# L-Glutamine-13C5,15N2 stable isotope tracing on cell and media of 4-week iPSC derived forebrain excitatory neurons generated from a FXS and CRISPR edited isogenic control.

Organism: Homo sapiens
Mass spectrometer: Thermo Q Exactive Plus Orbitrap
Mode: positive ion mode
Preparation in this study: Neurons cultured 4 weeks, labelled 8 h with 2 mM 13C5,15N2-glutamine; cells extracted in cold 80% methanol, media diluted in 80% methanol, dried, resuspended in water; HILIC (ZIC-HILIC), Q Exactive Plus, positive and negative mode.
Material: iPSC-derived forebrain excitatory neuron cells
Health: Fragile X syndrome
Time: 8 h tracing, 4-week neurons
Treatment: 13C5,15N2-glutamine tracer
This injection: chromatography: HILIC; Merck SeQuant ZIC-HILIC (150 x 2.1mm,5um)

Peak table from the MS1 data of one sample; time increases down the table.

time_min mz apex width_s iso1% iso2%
9.39 189.123 2.3e5 12 - -
9.39 520.254 1.4e5 14 - -
9.39 552.256 9.0e4 16 - -
9.39 302.196 7.2e4 49 - -
9.39 225.123 7.2e4 16 - -
9.39 188.128 6.8e4 71 - -
9.39 233.087 6.6e4 12 - -
9.39 275.104 5.0e4 14 - -
9.39 133.076 4.7e4 19 - -
9.39 191.093 4.6e4 17 - -
9.41 353.129 4.5e5 13 13 -
9.41 542.236 3.3e5 13 24 -
9.41 262.049 1.5e5 12 - -
9.41 445.165 9.4e4 13 - -
9.41 228.196 7.3e4 62 - -
9.41 284.031 6.5e4 6 - -
9.41 170.096 6.4e4 17 - -
9.41 215.139 5.6e4 25 - -
9.43 252.119 1.0e5 13 - -
9.43 369.104 7.8e4 12 - -
9.43 112.040 6.8e4 75 - -
9.43 126.128 6.1e4 40 - -
9.43 143.118 4.6e4 10 - -
9.46 84.081 6.7e5 40 - -
9.46 246.134 1.4e5 20 - -
9.46 375.111 1.0e5 16 - -
9.46 99.067 5.8e4 20 - -
9.46 142.142 4.4e4 10 - -
9.48 460.106 1.1e5 14 - -
9.48 239.014 7.3e4 19 - -
9.48 281.164 6.9e4 19 - -
9.48 324.217 6.2e4 56 - -
9.48 218.125 6.2e4 9 - -
9.48 353.155 5.8e4 9 - -
9.51 78.956 5.2e4 7 - -
9.53 209.059 9.8e4 23 - -
9.53 150.103 7.5e4 49 - -
9.53 212.165 4.6e4 9 - -
9.55 244.067 1.9e5 11 - -
9.55 203.053 1.6e5 13 - -
9.55 284.059 1.3e5 9 - -
9.55 185.184 8.1e4 23 - -
9.55 163.112 8.0e4 76 - -
9.55 405.199 6.3e4 22 - -
9.55 197.009 6.1e4 36 - -
9.55 436.342 5.9e4 58 - -
9.55 208.170 5.5e4 10 - -
9.55 114.105 4.9e4 9 - -
9.58 151.035 6.2e4 13 - -
9.60 186.961 8.0e4 40 - -
9.60 164.071 7.5e4 30 - -
9.60 217.155 7.0e4 12 - -
9.63 403.084 9.1e5 13 15 -
9.63 425.066 6.4e5 11 14 -
9.63 285.093 1.5e5 14 - -
9.63 263.067 1.1e5 16 - -
9.63 265.014 8.6e4 10 - -
9.63 126.128 7.2e4 24 - -
9.63 178.036 6.2e4 13 - -
9.63 317.132 5.6e4 19 - -
9.65 104.111 1.0e6 19 - -
9.65 447.048 1.8e5 14 - -
9.65 243.033 1.6e5 13 - -
9.65 140.053 1.1e5 17 - -
9.65 105.045 1.1e5 117 - -
9.65 108.056 7.8e4 62 - -
9.65 394.095 6.4e4 6 - -
9.65 193.095 5.9e4 14 - -
9.67 385.073 2.9e5 13 - -
9.67 349.037 2.8e5 17 - -
9.67 186.944 2.4e5 22 - -
9.67 122.007 2.2e5 63 - -
9.67 393.001 1.2e5 14 - -
9.67 241.085 1.2e5 10 - -
9.67 527.158 1.1e5 19 - -
9.67 193.108 6.2e4 20 - -
9.67 425.053 6.1e4 11 - -
9.70 128.954 1.0e6 32 - -
9.70 105.104 7.6e5 17 - -
9.70 139.018 7.3e5 84 - -
9.70 239.070 1.8e5 19 - -
9.70 366.063 1.1e5 11 - -
9.70 79.042 9.9e4 101 - -
9.70 220.133 9.8e4 219 - -
9.70 168.946 9.0e4 17 - -
9.70 156.991 8.4e4 66 - -
9.70 178.087 8.0e4 14 - -
9.70 133.076 7.0e4 13 - -
9.70 160.181 6.4e4 16 - -
9.70 259.190 6.3e4 13 - -
9.70 153.066 5.7e4 16 - -
9.70 267.064 5.7e4 13 - -
9.70 290.269 5.6e4 10 - -
9.72 87.092 9.1e5 23 - -
9.72 166.065 2.1e5 74 - -
9.72 416.076 9.9e4 14 - -
9.72 128.090 7.4e4 43 - -
9.72 226.937 7.3e4 7 - -
9.72 160.116 7.0e4 29 - -
9.72 117.139 6.5e4 50 - -
9.72 202.918 5.8e4 6 - -
9.72 152.107 5.2e4 13 - -
9.72 167.090 5.0e4 13 - -
9.75 144.928 2.7e5 33 - -
9.75 120.973 1.6e5 22 - -
9.75 153.077 8.3e4 20 - -
9.75 185.129 4.9e4 9 - -
9.75 188.093 4.3e4 10 - -
9.77 70.066 4.0e5 96 - -
9.77 137.984 1.2e5 34 - -
9.77 120.056 1.0e5 82 - -
9.77 104.092 9.9e4 17 - -
9.77 104.122 9.4e4 14 - -
9.77 167.154 8.4e4 92 - -
9.77 181.031 7.6e4 56 - -
9.77 163.033 7.1e4 62 - -
9.77 234.918 7.0e4 22 - -
9.77 96.056 6.1e4 14 - -
9.77 173.165 5.1e4 9 - -
9.79 202.922 7.3e4 24 - -
9.79 198.128 6.7e4 22 - -
9.79 212.165 6.1e4 24 - -
9.82 96.081 8.0e5 22 - -
9.82 200.128 8.6e4 17 - -
9.82 237.164 5.8e4 13 - -
9.84 381.123 1.3e5 13 - -
9.84 113.030 9.5e4 24 - -
9.84 403.117 8.9e4 6 - -
9.84 476.200 8.1e4 24 - -
9.84 171.153 7.4e4 17 - -
9.84 112.040 6.9e4 14 - -
9.84 453.343 5.9e4 65 - -
9.84 166.123 5.5e4 10 - -
9.84 143.040 5.0e4 17 - -
9.86 81.045 5.5e5 11 - -
9.86 381.135 4.5e5 10 - -
9.86 267.118 3.2e5 29 - -
9.86 146.044 2.8e5 27 - -
9.86 123.069 1.7e5 16 - -
9.86 91.095 8.6e4 58 - -
9.86 94.046 8.2e4 30 - -
9.86 172.170 8.0e4 88 - -
9.86 154.123 5.1e4 10 - -
9.89 337.155 5.9e5 16 - -
9.89 163.098 3.8e5 29 - -
9.89 375.128 2.3e5 13 - -
9.89 94.066 2.2e5 22 - -
9.89 257.161 1.1e5 16 - -
9.89 122.067 1.1e5 22 - -
9.89 150.103 8.7e4 17 - -
9.89 336.969 8.5e4 12 - -
9.89 286.238 6.3e4 6 - -
9.89 150.078 5.5e4 13 - -
9.91 217.130 9.2e5 14 14 -
9.91 74.061 8.0e5 29 - -
9.91 173.140 7.1e5 14 - -
9.91 293.182 6.5e5 13 18 -
9.91 441.145 5.2e5 10 - -
9.91 363.168 3.5e5 13 - -
9.91 695.318 1.9e5 10 - -
9.91 114.103 1.3e5 14 - -
9.91 415.149 1.1e5 13 - -
9.91 343.089 1.0e5 19 - -
9.91 265.140 9.1e4 20 - -
9.91 522.203 9.0e4 11 - -
9.91 509.175 8.8e4 10 - -
9.91 265.084 8.5e4 24 - -
9.91 515.208 8.4e4 10 - -
9.91 144.077 5.5e4 16 - -
9.91 81.070 5.3e4 22 - -
9.94 87.092 9.2e5 13 9 -
9.94 548.260 6.1e5 19 24 -
9.94 84.292 2.8e5 14 - -
9.94 319.161 2.7e5 13 - -
9.94 440.149 1.3e5 13 - -
9.94 515.183 1.2e5 13 - -
9.94 337.372 9.9e4 12 - -
9.94 296.154 9.8e4 9 - -
9.94 508.003 7.7e4 13 - -
9.94 83.050 6.1e4 32 - -
9.94 184.133 4.7e4 9 - -
9.96 493.201 7.1e5 19 22 -
9.96 266.109 5.8e5 30 - -
9.96 140.082 5.7e5 72 - -
9.96 143.082 2.6e5 12 - -
9.96 558.281 1.7e5 17 - -
9.96 362.171 1.3e5 10 - -
9.96 667.311 1.2e5 9 - -
9.96 222.110 8.4e4 14 - -
9.96 74.475 7.8e4 17 - -
9.96 155.107 7.1e4 142 - -
9.96 195.113 6.8e4 110 - -
9.96 133.080 6.7e4 179 - -
9.96 429.112 6.1e4 7 - -
9.96 89.060 5.8e4 12 - -
9.98 96.081 8.8e5 6 - -
9.98 130.098 5.4e5 19 - -
9.98 139.098 5.0e5 27 - -
9.98 70.066 4.8e5 147 - -
9.98 639.307 2.4e5 10 - -
9.98 172.097 1.9e5 20 - -
9.98 256.118 1.4e5 10 - -
9.98 353.155 1.2e5 14 - -
9.98 386.206 1.1e5 16 - -
9.98 337.108 1.0e5 13 - -
9.98 146.092 9.3e4 137 - -
9.98 228.196 8.4e4 163 - -
9.98 186.961 8.1e4 45 - -
9.98 108.056 6.8e4 22 - -
9.98 129.055 5.9e4 17 - -
9.98 168.123 5.7e4 14 - -
9.98 87.045 5.7e4 30 - -
10.01 520.254 7.4e5 12 20 -
10.01 347.121 5.7e5 13 14 -
10.01 295.150 5.2e5 14 - -
10.01 189.123 3.5e5 13 - -
10.01 340.180 2.0e5 14 - -
10.01 292.139 1.4e5 13 - -
10.01 211.105 1.3e5 10 - -
10.01 409.186 1.0e5 12 - -
10.01 252.119 1.0e5 12 - -
10.01 111.044 9.1e4 32 - -
10.01 126.037 8.6e4 16 - -
10.01 689.293 8.5e4 13 - -
10.01 369.103 7.8e4 19 - -
10.01 413.139 7.6e4 16 - -
10.01 170.081 7.0e4 10 - -
10.01 128.144 6.9e4 156 - -
10.01 265.080 6.7e4 12 - -
10.01 168.102 6.5e4 42 - -
10.01 239.128 6.3e4 58 - -
10.01 228.123 5.8e4 13 - -
10.01 167.118 5.7e4 69 - -
10.01 451.107 5.0e4 12 - -
10.01 158.093 4.8e4 48 - -
10.03 273.144 5.6e5 13 17 -
10.03 530.274 1.6e5 9 - -
10.03 661.288 1.3e5 10 - -
10.03 212.128 1.2e5 13 - -
10.03 123.069 1.1e5 17 - -
10.03 274.129 9.5e4 12 - -
10.03 271.114 9.5e4 13 - -
10.03 225.123 8.5e4 17 - -
10.03 77.291 6.0e4 7 - -
10.03 110.097 5.4e4 35 - -
10.03 326.280 4.8e4 10 - -
10.06 353.129 7.7e5 17 15 -
10.06 353.117 2.1e5 19 - -
10.06 375.111 1.1e5 14 - -
10.06 153.114 9.0e4 33 - -
10.06 542.236 8.5e4 12 - -
10.06 129.074 8.4e4 14 - -
10.06 160.181 7.4e4 48 - -
10.06 163.112 6.1e4 6 - -
10.06 164.070 5.8e4 20 - -
10.06 208.170 4.5e4 9 - -
10.06 241.103 4.5e4 7 - -
10.06 113.060 4.4e4 13 - -
10.08 237.196 7.0e4 152 - -
10.08 157.074 6.9e4 17 - -
10.08 393.109 6.4e4 25 - -
10.10 331.136 1.2e5 25 - -
10.10 428.037 1.1e5 33 - -
10.10 582.273 6.3e4 16 - -
10.13 449.077 1.0e5 10 - -
10.13 228.171 7.3e4 14 - -
10.13 93.045 6.5e4 36 - -
10.13 186.124 6.4e4 136 - -
10.13 206.067 5.7e4 16 - -
10.13 600.283 5.1e4 19 - -
10.15 178.059 2.1e5 29 - -
10.15 192.102 7.0e4 30 - -
10.15 178.086 7.0e4 13 - -
10.18 427.095 2.3e5 12 - -
10.18 260.072 7.9e4 30 - -
10.18 381.079 7.6e4 13 - -
10.18 142.098 5.4e4 29 - -
10.18 71.061 4.6e4 9 - -
10.18 145.934 4.6e4 13 - -
10.20 286.238 8.7e4 7 - -
10.20 106.053 6.9e4 23 - -
10.20 132.056 4.1e4 17 - -
10.23 201.984 1.8e5 12 - -
10.23 383.217 4.7e4 17 - -
10.25 464.129 4.7e5 12 29 -
10.25 295.094 4.4e5 10 17 -
10.25 186.944 1.9e5 26 - -
10.25 487.205 1.9e5 12 - -
10.25 313.104 1.2e5 12 - -
10.25 486.111 1.0e5 13 - -
10.25 395.177 8.7e4 10 - -
10.25 197.009 6.4e4 30 - -
10.25 184.108 5.5e4 10 - -
10.25 201.973 5.3e4 23 - -
10.25 288.979 5.1e4 19 - -
10.25 245.948 4.7e4 9 - -
10.25 480.103 3.8e4 6 - -
10.27 126.103 4.9e4 29 - -
10.27 135.117 4.7e4 23 - -
10.27 133.076 4.2e4 26 - -
10.30 120.973 1.8e5 26 - -
10.30 203.007 9.5e4 36 - -
10.30 163.033 8.6e4 32 - -
10.30 416.221 5.3e4 19 - -
10.30 78.956 4.5e4 26 - -
10.32 226.937 6.4e4 17 - -
10.32 200.041 5.7e4 32 - -
10.32 451.169 4.7e4 17 - -
10.32 107.071 4.0e4 9 - -
10.35 435.195 3.4e5 22 25 -
10.35 74.095 7.5e4 35 - -
10.35 234.134 6.5e4 38 - -
10.35 168.946 6.0e4 19 - -
10.35 130.106 4.7e4 23 - -
10.35 168.123 4.6e4 13 - -
10.35 175.108 4.5e4 22 - -
10.35 208.170 4.3e4 10 - -
10.35 144.077 4.2e4 20 - -
10.37 252.164 1.7e5 22 - -
10.37 164.930 1.3e5 22 - -
10.37 216.123 1.2e5 45 - -
10.37 624.301 1.1e5 27 - -
10.37 181.031 7.8e4 26 - -
10.37 179.118 5.2e4 69 - -
10.37 284.961 4.8e4 56 - -
10.37 254.175 4.5e4 45 - -
10.37 117.139 4.3e4 19 - -
10.37 159.100 4.2e4 16 - -
10.37 211.108 3.8e4 14 - -
10.39 128.954 9.2e5 28 - -
10.39 144.928 2.6e5 28 - -
10.39 122.007 1.8e5 29 - -
10.39 202.922 7.4e4 23 - -
10.39 234.918 6.6e4 16 - -
10.39 223.955 6.0e4 25 - -
10.39 183.975 5.8e4 16 - -
10.39 173.165 4.8e4 12 - -
10.39 161.999 4.6e4 17 - -
10.39 173.092 4.4e4 20 - -
10.39 142.142 3.8e4 9 - -
10.42 220.925 8.4e4 28 - -
10.42 136.950 6.9e4 19 - -
10.42 215.139 6.1e4 32 - -
10.42 175.144 5.2e4 9 - -
10.42 223.169 5.0e4 19 - -
10.42 209.165 4.6e4 14 - -
10.42 221.075 4.6e4 9 - -
10.42 98.080 3.6e4 13 - -
10.44 186.912 4.1e4 14 - -
10.47 142.948 1.5e5 32 - -
10.47 233.150 5.4e4 22 - -
10.47 160.116 4.0e4 26 - -
10.49 202.108 6.4e4 132 - -
10.49 326.280 5.0e4 81 - -
10.51 232.985 7.5e4 10 - -
10.51 293.171 6.0e4 26 - -
10.51 84.064 5.7e4 113 - -
10.51 219.134 4.4e4 13 - -
10.51 157.989 4.3e4 17 - -
10.51 96.056 4.2e4 17 - -
10.51 237.164 3.9e4 13 - -
10.54 215.973 1.2e5 10 - -
10.54 174.998 8.6e4 14 - -
10.54 211.019 8.3e4 10 - -
10.54 263.160 7.5e4 22 - -
10.54 255.009 6.8e4 12 - -
10.54 157.074 6.1e4 14 - -
10.54 300.645 5.5e4 49 - -
10.54 129.074 4.2e4 20 - -
10.54 273.156 3.9e4 12 - -
10.56 217.007 2.3e5 13 - -
10.56 108.045 4.0e4 14 - -
10.59 134.967 2.0e5 10 - -
10.59 156.948 1.9e5 10 - -
10.59 195.025 1.6e5 10 - -
10.59 172.922 5.4e4 6 - -
10.59 443.112 4.1e4 7 - -
10.61 203.150 2.6e5 14 - -
10.61 287.958 8.0e4 7 - -
10.61 175.993 5.7e4 9 - -
10.61 443.125 5.5e4 6 - -
10.61 200.165 4.3e4 23 - -
10.64 309.184 5.4e4 10 - -
10.64 270.148 4.6e4 14 - -
10.64 182.118 4.6e4 17 - -
10.64 208.170 4.3e4 7 - -
10.64 292.158 4.0e4 7 - -
10.64 288.979 3.7e4 7 - -
10.66 319.133 8.8e4 30 - -
10.66 499.224 5.7e4 19 - -
10.66 151.035 5.0e4 23 - -
10.66 309.147 4.5e4 13 - -
10.68 280.169 1.8e5 12 - -
10.68 180.894 7.8e4 7 - -
10.68 223.945 5.2e4 6 - -
10.68 187.144 4.5e4 10 - -
10.71 316.140 8.2e5 19 8 -
10.71 224.111 2.5e5 32 - -
10.71 549.065 1.0e5 14 - -
10.71 260.001 1.0e5 16 - -
